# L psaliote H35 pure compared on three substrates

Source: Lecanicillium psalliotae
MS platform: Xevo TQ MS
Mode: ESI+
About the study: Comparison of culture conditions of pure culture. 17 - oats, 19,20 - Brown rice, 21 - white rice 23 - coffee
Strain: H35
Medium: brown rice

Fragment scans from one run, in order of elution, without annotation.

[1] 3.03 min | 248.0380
130.9900: 38
139.0585: 25
144.0463: 51
158.0632: 33
162.0530: 18
170.1154: 100
184.0665: 29
188.0223: 20
188.1285: 89
196.0640: 17
201.0377: 17
201.0650: 85
206.0413: 40
207.1113: 28
208.0107: 28
209.0056: 17
209.0667: 32
229.0974: 27
230.0621: 24
231.0697: 33
232.0350: 34
233.0483: 18

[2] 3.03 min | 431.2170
130.0845: 41
212.1366: 58
220.0544: 44
235.1414: 75
242.1001: 100
245.1159: 71
275.1717: 52
293.1854: 61
307.0943: 37
321.0174: 98
334.1036: 43
339.1367: 66
343.1791: 52
357.1450: 38
361.0952: 36
367.1337: 41
369.1364: 73
369.1572: 48
370.1605: 48
387.1664: 50
387.2067: 99
395.1228: 64

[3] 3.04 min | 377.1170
172.0869: 5
198.0654: 3
200.0814: 2
243.0879: 100
243.2185: 1
244.0901: 14
245.0926: 1
359.1345: 8
360.1368: 2

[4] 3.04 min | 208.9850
82.0666: 5
135.0459: 9
149.0203: 11
150.0309: 12
153.0542: 16
163.0365: 5
166.0265: 14
167.0322: 10
167.0593: 12
177.0196: 6
182.1564: 5
190.9972: 5
191.0333: 100
192.0385: 13
192.0987: 21
192.1377: 21
193.0503: 6
193.0672: 4
193.1372: 4
194.0202: 79
195.0244: 9
195.0529: 4

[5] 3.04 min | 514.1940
116.1078: 2
256.1203: 1
324.0789: 1
340.1203: 2
340.1402: 4
352.0665: 6
353.0674: 1
382.1500: 100
383.1535: 23
384.0923: 20
384.1605: 7
385.0958: 3
385.1622: 1
403.1556: 1
482.1700: 1
514.1947: 22

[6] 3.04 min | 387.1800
135.0472: 20
202.0986: 18
209.0350: 19
230.1012: 15
260.1056: 100
282.1071: 28
299.1076: 14
305.0105: 15
309.1937: 20
321.0246: 37
328.1205: 16
329.2040: 39
343.1296: 17
345.1654: 23
349.0156: 32
369.1445: 25
369.1871: 45
369.2018: 23
372.0718: 90
373.0707: 27
373.1216: 17
387.1842: 27

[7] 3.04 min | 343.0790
99.0711: 14
164.0702: 14
166.0632: 12
203.0794: 42
215.0876: 12
242.1156: 10
254.0798: 11
262.9615: 15
264.1516: 13
282.0946: 13
283.0832: 11
297.0963: 11
301.0938: 10
303.0100: 11
305.0136: 14
315.1192: 22
325.1013: 70
326.0811: 12
326.1055: 16
328.1168: 100
328.1837: 16
343.0767: 16

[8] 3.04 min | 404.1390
102.0549: 83
130.0850: 10
158.0516: 12
177.0583: 27
183.1514: 23
185.1619: 11
194.0841: 100
195.0920: 14
213.0361: 9
272.0763: 10
274.1305: 15
287.0887: 10
291.1296: 20
293.1512: 23
307.1712: 19
339.1359: 11
349.1272: 9
369.1465: 13
386.1484: 19
388.1367: 10
390.1118: 25
404.1383: 19

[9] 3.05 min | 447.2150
100.0760: 48
142.1009: 25
193.0523: 28
202.1036: 25
218.1351: 34
219.0226: 27
260.1137: 70
316.1400: 100
329.0620: 29
334.1516: 42
358.0748: 24
360.2140: 35
369.2014: 24
373.0992: 24
387.2014: 77
389.2364: 39
401.0705: 28
403.1649: 57
404.1379: 24
415.1179: 35
416.0912: 45
433.0719: 44

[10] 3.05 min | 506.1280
86.0935: 38
166.0535: 93
199.0622: 60
235.0958: 41
279.1405: 38
332.1175: 42
332.1370: 94
335.0270: 42
336.0272: 53
374.1668: 50
378.1892: 77
392.1337: 72
420.1214: 44
421.1412: 56
448.1241: 93
450.1244: 40
458.1830: 46
478.1293: 100
480.1209: 55
488.1133: 40
488.1345: 57
490.1236: 48

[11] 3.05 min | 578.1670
83.0482: 53
166.0508: 58
167.0745: 67
252.0713: 52
253.1157: 44
261.1230: 37
281.0782: 47
313.1159: 36
314.0971: 38
315.1124: 46
335.0280: 69
377.1226: 42
391.0193: 66
445.1170: 75
446.1233: 58
472.1136: 65
479.1738: 40
500.1090: 51
518.1250: 100
519.0716: 52
520.1098: 59
560.2136: 59

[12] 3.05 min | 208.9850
83.0120: 7
135.0440: 7
137.0598: 7
150.0925: 8
165.0223: 7
167.0594: 54
185.0682: 10
191.0325: 46
192.1022: 41
192.1346: 30
193.0317: 12
193.0503: 25
193.0828: 100
193.1189: 12
194.0155: 22
194.0263: 13
194.0557: 13
194.0846: 15
195.0547: 35
196.0071: 9
197.0058: 9
197.0164: 31

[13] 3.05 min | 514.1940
131.0434: 2
192.0549: 2
215.0657: 2
260.1188: 2
308.0573: 2
340.1420: 3
352.0682: 5
382.1503: 100
383.1519: 22
384.0963: 11
384.1668: 97
385.0972: 3
385.1482: 4
385.1687: 15
386.1760: 2
426.1968: 2
481.0812: 2
482.1273: 2
483.1151: 2
497.1487: 2
498.1732: 2
514.1946: 15

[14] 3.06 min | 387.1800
124.0468: 33
166.0753: 36
244.0074: 33
248.0600: 42
249.0472: 32
264.9883: 40
293.0208: 55
302.1053: 39
305.0294: 35
314.0644: 35
321.0177: 57
328.0835: 30
330.0939: 34
331.0062: 33
338.1664: 40
343.0722: 29
347.0374: 37
349.0195: 100
370.1316: 46
372.0673: 41
373.1041: 30
387.1849: 43

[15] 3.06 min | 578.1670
70.0647: 54
95.0502: 44
136.0660: 54
152.0458: 38
167.0706: 41
205.0842: 46
248.0950: 38
271.0578: 46
279.1324: 98
285.1121: 65
288.0923: 79
311.1120: 44
402.1463: 41
403.1411: 72
404.1457: 38
445.1071: 100
446.0193: 82
460.1848: 52
480.1460: 51
485.1128: 38
520.2380: 47
561.2220: 47

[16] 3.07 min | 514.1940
140.0663: 2
191.0803: 1
245.0888: 1
256.1189: 1
260.1126: 1
260.1276: 1
300.1053: 1
382.1483: 6
383.1501: 2
384.1657: 100
385.1694: 17
386.1750: 1
499.0891: 1

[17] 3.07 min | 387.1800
174.1155: 45
180.0666: 41
274.9939: 50
277.0254: 49
285.1181: 54
298.1128: 93
303.0050: 55
304.9785: 54
310.1084: 38
314.0985: 45
321.0154: 94
329.0627: 37
330.0794: 49
330.0981: 38
331.0074: 40
344.1396: 44
349.0195: 37
368.1266: 89
369.2188: 57
370.1195: 100
371.1192: 43
372.1050: 38

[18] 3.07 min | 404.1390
70.0653: 9
102.0531: 26
177.0633: 12
194.0859: 87
195.0863: 10
196.1298: 10
196.1424: 30
197.1315: 13
227.1371: 62
257.0934: 9
272.0775: 17
272.1544: 16
291.1370: 100
292.1393: 17
293.1311: 16
318.9957: 27
324.0851: 12
341.1664: 11
357.1776: 20
362.9874: 17
387.1906: 14
388.1664: 10

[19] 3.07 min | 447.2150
168.0293: 16
187.0369: 17
241.0531: 20
272.0748: 100
273.0700: 45
274.0664: 17
274.1125: 19
274.1281: 61
287.0807: 32
313.0799: 16
316.1389: 22
329.0645: 19
334.0854: 18
347.0731: 18
361.0960: 32
372.0793: 20
384.1114: 18
384.1682: 18
397.0477: 16
414.2001: 22
432.1790: 17
433.0789: 32

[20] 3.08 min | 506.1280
86.0986: 62
166.0520: 62
170.0779: 42
199.1810: 43
204.1341: 23
226.0572: 24
233.0320: 24
243.0915: 25
262.1075: 38
279.1360: 62
319.0361: 31
367.0844: 38
374.1213: 27
374.1796: 100
375.1898: 22
388.1110: 29
416.1965: 32
462.1483: 22
477.3877: 30
488.1591: 35
490.1641: 36
491.1877: 37

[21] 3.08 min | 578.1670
135.0482: 36
170.0705: 43
222.1036: 38
278.0577: 36
288.0858: 42
300.0573: 39
335.1182: 36
391.0246: 44
403.0200: 40
403.1379: 47
419.1464: 83
421.0527: 39
435.1343: 52
445.1238: 100
448.1198: 52
497.0865: 40
500.1120: 44
529.1812: 39
534.1206: 43
543.1826: 52
561.2044: 39
563.2208: 49

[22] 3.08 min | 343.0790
130.0663: 17
158.0602: 36
178.1176: 18
183.0155: 19
199.0537: 24
204.0640: 30
230.1126: 13
232.0589: 26
238.0855: 21
261.9772: 19
277.0763: 23
284.1522: 14
298.0710: 15
301.0752: 16
303.0060: 35
305.0997: 13
316.0824: 100
325.1160: 21
326.0630: 37
326.1067: 16
327.0325: 15
343.0836: 23

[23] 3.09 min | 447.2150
101.0213: 15
222.0712: 15
230.8298: 18
233.0340: 27
272.0735: 100
273.0852: 20
274.1281: 51
302.1478: 15
316.1274: 16
316.1412: 44
325.1067: 19
329.0620: 24
334.1334: 16
342.1080: 22
403.1430: 27
406.1415: 18
410.0986: 39
431.1678: 23
432.1640: 18
433.0642: 20
433.1975: 28
447.2095: 22

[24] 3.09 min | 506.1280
86.0991: 46
123.0819: 21
136.0591: 20
166.0522: 100
199.1812: 20
227.1720: 21
229.1576: 30
262.1170: 18
279.1417: 32
321.0538: 19
334.1649: 18
359.0386: 24
374.1824: 30
393.2296: 23
401.0498: 20
408.0941: 19
429.0953: 24
450.0835: 23
470.1066: 19
478.0746: 39
487.1368: 18
489.1848: 19

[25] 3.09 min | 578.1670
95.0424: 36
135.0430: 44
335.0272: 41
349.0184: 40
350.0294: 37
392.0224: 46
444.1203: 71
445.1347: 42
448.1138: 53
462.1209: 41
472.1102: 37
483.0396: 48
490.1292: 100
494.1254: 64
500.1142: 40
516.0988: 55
518.1182: 60
519.1243: 41
534.1204: 40
534.1485: 36
535.1320: 65
563.1841: 43

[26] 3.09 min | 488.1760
111.0765: 4
218.1346: 2
243.0579: 2
300.1074: 4
314.1248: 100
315.1259: 26
316.1328: 3
340.0950: 3
346.1335: 4
356.1354: 14
357.1348: 4
358.1248: 4
358.1481: 3
378.9702: 2
386.9482: 3
405.1044: 2
406.9694: 3
428.0049: 3
429.2897: 3
447.9973: 3
452.1316: 2
488.1767: 27

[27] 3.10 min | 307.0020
163.0384: 3
182.1537: 2
191.0342: 4
195.0656: 1
200.1660: 4
219.0308: 5
223.0584: 3
246.1689: 3
247.0238: 5
248.0267: 1
251.0551: 46
252.0571: 5
265.0270: 1
279.0499: 100
280.0528: 12
280.0832: 1
281.0551: 3
288.1797: 5
289.1807: 1
290.1031: 1

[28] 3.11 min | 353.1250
95.0849: 10
125.0600: 11
151.0741: 93
152.0781: 13
162.0823: 11
163.0769: 11
180.0823: 45
180.0919: 20
222.0988: 100
248.1996: 10
273.1071: 11
279.0352: 12
289.1183: 16
296.1367: 12
307.0418: 10
335.1262: 95
335.1514: 56
336.1242: 17
336.1434: 19
337.0681: 13
337.1138: 10
353.1287: 28

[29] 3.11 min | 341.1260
122.0705: 35
122.0808: 37
123.0739: 31
124.0435: 37
135.0386: 42
188.1063: 45
207.0645: 35
256.1148: 53
261.9836: 35
280.1470: 30
282.1001: 38
285.0410: 34
296.1009: 57
298.1753: 30
302.1083: 37
303.0094: 46
303.0312: 34
312.0894: 39
312.1565: 100
322.0745: 29
322.1127: 56
323.1397: 31

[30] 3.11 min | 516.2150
123.0479: 11
200.0663: 15
228.0870: 11
239.1377: 15
270.1080: 17
276.0514: 12
312.1031: 16
314.1080: 12
315.0082: 17
317.0009: 12
342.1128: 11
383.1798: 47
384.1659: 100
384.1884: 20
385.1729: 28
386.1326: 14
441.0612: 15
454.1814: 12
471.1159: 12
498.1808: 12
499.1793: 15
516.2128: 38

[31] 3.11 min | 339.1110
81.0456: 6
122.0702: 57
123.0794: 11
130.0691: 26
164.0980: 10
164.1100: 6
186.1024: 7
190.0904: 20
203.1292: 10
234.1072: 10
251.1400: 6
264.1558: 8
279.1169: 6
281.0773: 7
282.1723: 6
294.1237: 23
297.0802: 6
311.1518: 100
312.1572: 8
313.1507: 7
321.0992: 5
324.0478: 12

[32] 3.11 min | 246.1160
165.0227: 13
166.0474: 7
171.0529: 38
171.0656: 9
185.0580: 10
187.0471: 9
200.1642: 13
205.0213: 7
206.0145: 12
207.0455: 8
215.0457: 24
218.1071: 7
219.0294: 14
219.0668: 10
222.0734: 9
229.0531: 8
230.0850: 13
231.0920: 7
232.0642: 10
232.1312: 15
233.0475: 7
246.1133: 100

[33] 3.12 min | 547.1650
196.0550: 42
325.0754: 50
333.0953: 45
349.0680: 70
356.2234: 44
379.0804: 99
389.0747: 45
403.0841: 96
414.1015: 40
416.1531: 100
430.0317: 64
445.1062: 60
451.1010: 76
452.0946: 70
469.1131: 40
481.1114: 40
495.0995: 38
506.1689: 48
511.1327: 47
529.1255: 37
532.2102: 92
542.1285: 40

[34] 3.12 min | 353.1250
113.9619: 11
151.0770: 51
162.0530: 21
162.0768: 26
180.0883: 31
214.0495: 20
222.0968: 100
223.1025: 11
237.1147: 24
252.0892: 19
255.0770: 35
256.0657: 19
273.1106: 11
312.1604: 29
313.1634: 17
317.1446: 11
334.1490: 10
335.1172: 18
335.1490: 41
336.1388: 14
337.0763: 19
337.1531: 11

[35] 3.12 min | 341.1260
199.0841: 23
203.0919: 24
229.1509: 40
243.0522: 32
243.1253: 23
243.1706: 34
256.1210: 100
260.0629: 29
266.0916: 25
282.0512: 30
296.0594: 38
296.0841: 25
297.1048: 25
299.1644: 42
312.1567: 27
323.1082: 28
323.1295: 26
324.0418: 64
324.0604: 36
324.1428: 27
325.1012: 30
327.1869: 36

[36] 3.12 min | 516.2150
121.0552: 30
166.0530: 23
188.0784: 22
248.0955: 31
270.0987: 25
274.1061: 37
305.1418: 26
311.1116: 27
312.1088: 39
316.0514: 27
336.1472: 26
347.1621: 24
383.0441: 28
383.1790: 100
384.1573: 56
384.1772: 75
384.1907: 24
385.1440: 28
386.1573: 23
475.1150: 27
486.1662: 22
500.1616: 26

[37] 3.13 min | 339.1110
122.0726: 58
164.0900: 21
165.0268: 65
190.0855: 27
219.0856: 20
240.0949: 20
243.1859: 50
251.1451: 19
256.1210: 64
275.1433: 22
278.1129: 31
282.0994: 28
282.2020: 45
293.1618: 20
300.2208: 19
310.0827: 30
311.1544: 100
313.0934: 23
320.1516: 23
321.2260: 19
324.0524: 60
324.0790: 20

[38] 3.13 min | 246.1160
165.0072: 48
166.0503: 36
171.0567: 86
172.0392: 27
188.0361: 35
188.0783: 37
192.0652: 60
194.1167: 35
200.1663: 69
204.0840: 41
208.0283: 39
208.9972: 31
210.1504: 38
217.0625: 58
218.0580: 85
222.0769: 29
229.0886: 34
229.1093: 69
230.1040: 100
231.1087: 30
232.0544: 35
232.1297: 29

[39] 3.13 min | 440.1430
182.1075: 30
202.1034: 31
211.0662: 32
223.0328: 39
223.0712: 30
241.0426: 30
244.0910: 28
253.0405: 27
269.1253: 78
281.1345: 47
295.0718: 32
323.1208: 100
327.1137: 30
334.7230: 33
337.1259: 26
341.1303: 81
356.1763: 35
380.1241: 28
381.2228: 27
396.1693: 26
423.1527: 35
440.1392: 77

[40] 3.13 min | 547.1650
295.0633: 12
325.0706: 22
349.0690: 13
374.0452: 59
379.0674: 19
379.0860: 34
397.0920: 39
402.0286: 15
409.0915: 19
415.0999: 12
430.0356: 100
431.0410: 14
433.0990: 25
448.0475: 12
451.1068: 32
469.1150: 24
475.0973: 15
493.1200: 25
511.1231: 21
512.1349: 14
529.1299: 21
530.1261: 30

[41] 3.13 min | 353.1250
136.0657: 11
147.0865: 6
162.0756: 9
163.0756: 8
180.0911: 9
196.0590: 8
204.0789: 11
214.0559: 13
222.0976: 100
223.1023: 8
244.1456: 6
254.0990: 7
255.0820: 12
274.9890: 6
312.1601: 10
313.1632: 8
335.0703: 5
335.0922: 6
335.1351: 5
335.1569: 11
336.1549: 7
337.0641: 9

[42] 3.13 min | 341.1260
143.0414: 31
177.0577: 33
211.1143: 29
229.0912: 27
242.1402: 30
247.1472: 43
256.1173: 88
262.2240: 46
267.1050: 36
282.1781: 27
286.0798: 32
295.2065: 28
298.1090: 32
298.1617: 31
299.0943: 31
302.9994: 34
314.0652: 34
322.0668: 92
323.1205: 30
324.0481: 100
325.1387: 25
326.1057: 53

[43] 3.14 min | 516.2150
109.0623: 38
131.0480: 58
140.0739: 48
166.0867: 29
194.0784: 31
213.0557: 48
274.0683: 28
318.0542: 27
342.0868: 47
366.0386: 35
366.1264: 29
367.1700: 27
369.1225: 39
370.1959: 33
379.1059: 49
384.1698: 100
386.1801: 53
387.1983: 33
401.0995: 36
420.1274: 42
498.1660: 45
499.1339: 45

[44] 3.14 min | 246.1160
79.0202: 24
141.0728: 25
159.0840: 33
164.0738: 24
166.0508: 36
188.0778: 38
193.0519: 48
200.1089: 33
200.1629: 52
203.0308: 23
203.0445: 26
207.0355: 27
215.0397: 32
218.0567: 34
218.1226: 34
219.0292: 100
220.0619: 25
220.1150: 32
228.0605: 32
229.0965: 32
231.0634: 66
232.0314: 29

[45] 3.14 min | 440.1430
202.1060: 10
214.1258: 8
223.0303: 12
241.0379: 9
242.0958: 13
253.0387: 17
260.1132: 9
266.0888: 42
279.1252: 8
283.0991: 9
323.1176: 100
324.1180: 19
341.1289: 39
341.1994: 17
380.1361: 9
394.1024: 17
408.1701: 9
421.2160: 12
422.1918: 15
423.2055: 44
424.2037: 12
425.1918: 12

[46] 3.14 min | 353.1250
162.0768: 15
163.0789: 9
222.1000: 100
223.0999: 7
239.1340: 7
243.0918: 5
254.1062: 17
266.1029: 5
284.0890: 24
284.1040: 8
285.0932: 9
286.1054: 9
293.0815: 6
307.0833: 6
310.1050: 6
312.1690: 8
313.0961: 6
320.1114: 8
325.0729: 9
328.1228: 35
336.2148: 8
338.1190: 8

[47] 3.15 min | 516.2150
131.0431: 78
131.0509: 26
135.0439: 55
200.1244: 29
201.0697: 31
232.0967: 37
240.0288: 25
247.1103: 30
292.1147: 50
352.1177: 30
366.1661: 32
384.1705: 43
385.0995: 25
386.1835: 62
451.1811: 51
454.1063: 27
455.1558: 48
479.1237: 31
485.2087: 35
487.2071: 100
498.1562: 42
516.2083: 51

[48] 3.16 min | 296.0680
135.0309: 1
278.1026: 100
279.1055: 16
280.1064: 2

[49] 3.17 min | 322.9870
149.0088: 1
176.0276: 7
204.0217: 6
247.0286: 91
248.0305: 11
249.0262: 5
260.0340: 2
261.0443: 4
275.0229: 100
276.0278: 15
277.0196: 6
279.0016: 1
280.0105: 1
294.0219: 4
295.0311: 3
304.0786: 6
304.1057: 1
305.0789: 2
305.1012: 1
306.0973: 4
306.1696: 1
307.0994: 1

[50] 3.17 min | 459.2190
83.0857: 8
200.1248: 5
223.0296: 11
241.0397: 11
241.1153: 4
242.0946: 6
260.1071: 17
279.1285: 3
296.1086: 3
321.0150: 4
323.1179: 52
324.1152: 8
324.1314: 4
330.1090: 100
331.1105: 10
341.1291: 48
341.2024: 11
342.1257: 12
359.2105: 14
377.0085: 9
441.2164: 63
442.2230: 14

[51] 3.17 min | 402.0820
142.1239: 7
183.0332: 33
201.0438: 15
254.0840: 17
256.0676: 7
257.0623: 8
270.0628: 93
271.0634: 10
272.0574: 8
272.0775: 20
283.1223: 100
284.1229: 19
301.1342: 17
301.2088: 38
302.2094: 14
314.1002: 8
372.0999: 7
373.1706: 9
383.2078: 27
384.1311: 7
384.2155: 23
385.1070: 6

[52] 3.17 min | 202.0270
83.0818: 39
135.0252: 60
135.0338: 53
144.0406: 52
146.0585: 39
155.0868: 35
159.0673: 49
162.0524: 65
162.0757: 100
165.0096: 56
173.0801: 52
174.0513: 32
174.0879: 65
175.0755: 58
175.0962: 85
176.0618: 92
176.0875: 67
183.1167: 34
186.0471: 45
187.0493: 43
188.0389: 62
200.0709: 36

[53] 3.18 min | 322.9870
138.0184: 7
150.0564: 8
176.0285: 7
193.0481: 6
196.1023: 8
247.0287: 62
248.0354: 12
249.0163: 6
263.1008: 6
275.0242: 69
276.0226: 12
282.0998: 13
292.0416: 14
292.1499: 17
293.1550: 6
297.1088: 13
305.0892: 7
306.0967: 100
306.1334: 7
306.1776: 10
307.0977: 19
308.1055: 11

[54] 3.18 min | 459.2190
83.0854: 12
182.1184: 5
200.1282: 11
223.0297: 17
241.0397: 18
241.1128: 7
242.0978: 10
260.1068: 27
296.1089: 5
323.1184: 100
324.1217: 14
330.1083: 13
341.1287: 75
341.2015: 26
342.1104: 6
342.1332: 12
342.1932: 8
359.2122: 22
423.2090: 7
441.2174: 98
442.2215: 25
443.2226: 5

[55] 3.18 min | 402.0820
101.0256: 3
142.1224: 3
157.0529: 4
183.0351: 38
184.0332: 3
201.0447: 8
201.1183: 6
208.1339: 4
270.0633: 9
272.0700: 4
283.1229: 100
284.1237: 23
285.1298: 4
301.1355: 16
301.2075: 37
302.1341: 5
302.2108: 7
357.1815: 3
383.2104: 24
384.1310: 2
384.2151: 18
387.1429: 2

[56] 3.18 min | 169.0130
77.0375: 6
124.0132: 4
125.0054: 4
126.0572: 5
127.0503: 5
127.0581: 11
129.0051: 4
130.0087: 3
141.0170: 5
141.0425: 16
142.0657: 19
144.0420: 8
150.0610: 3
151.0566: 4
153.0438: 5
153.0582: 11
153.0713: 4
154.0497: 100
155.0493: 8
167.0735: 6

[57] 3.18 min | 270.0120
71.0469: 14
100.1099: 19
109.0270: 18
134.0589: 15
135.0447: 16
167.0695: 21
182.0244: 14
184.0454: 20
210.1456: 21
216.0446: 14
223.1167: 36
227.0381: 17
228.0271: 18
228.1029: 34
228.1600: 83
231.0261: 20
235.0833: 19
251.1145: 15
252.1507: 61
252.1641: 73
253.0946: 100
253.1583: 16

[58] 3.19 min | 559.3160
113.0600: 8
171.0760: 4
209.0855: 4
243.1314: 5
356.1122: 6
359.1086: 4
375.1077: 5
384.1660: 100
385.1690: 36
388.0880: 7
402.1362: 7
402.1530: 5
403.1314: 6
426.2089: 5
441.1282: 4
455.1821: 7
462.1256: 4
471.1584: 4
497.0624: 4
500.1106: 4
542.1663: 5
544.2112: 5

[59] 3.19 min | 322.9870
138.0204: 9
154.0809: 8
166.0853: 13
209.0360: 7
220.0981: 7
232.0960: 22
247.0270: 22
249.0309: 9
262.1086: 15
262.1470: 7
263.0930: 7
265.0724: 9
275.0251: 18
282.0897: 8
285.0366: 9
297.1118: 9
305.1183: 13
306.0960: 100
307.0941: 16
308.1176: 8
308.1412: 9
310.1002: 11

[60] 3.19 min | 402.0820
119.0399: 6
142.1222: 17
183.0348: 41
201.0375: 8
201.1199: 11
270.0639: 14
272.0794: 13
283.1240: 100
284.1263: 27
287.0847: 11
301.1212: 6
301.1384: 13
301.2053: 48
305.1006: 7
319.1643: 6
322.0298: 8
325.1442: 6
383.2068: 36
384.2229: 16
386.1598: 6
387.1420: 10
387.1906: 8

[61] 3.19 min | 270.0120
81.0721: 16
146.0563: 19
184.0435: 52
210.1077: 16
215.0818: 17
218.1161: 22
222.1103: 22
223.1190: 100
224.1104: 21
226.1772: 26
227.1052: 26
228.0281: 19
228.0420: 17
228.0835: 19
228.1631: 19
235.0883: 20
251.1092: 25
251.1747: 16
252.0728: 19
252.1564: 74
253.0931: 58
255.0754: 36

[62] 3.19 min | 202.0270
117.0729: 16
144.0453: 18
145.0452: 25
145.0659: 26
146.0508: 18
147.0774: 13
157.0757: 10
158.0522: 10
159.0687: 33
160.0753: 48
161.0565: 10
164.0344: 15
174.0841: 11
175.1016: 11
177.0523: 45
185.0822: 100
186.0417: 15
186.0532: 19
186.0801: 21
188.0305: 10
188.0770: 10
191.0561: 23

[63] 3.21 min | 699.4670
84.0821: 15
109.0575: 10
123.1156: 27
145.0522: 29
159.0656: 17
166.1557: 13
202.1065: 89
216.1233: 100
279.1643: 10
284.1866: 41
285.1833: 39
298.2040: 62
416.2299: 20
485.2859: 66
486.2886: 28
499.2693: 9
499.3069: 53
500.3049: 13
567.3518: 12
570.1232: 17
581.3810: 16
583.3762: 11
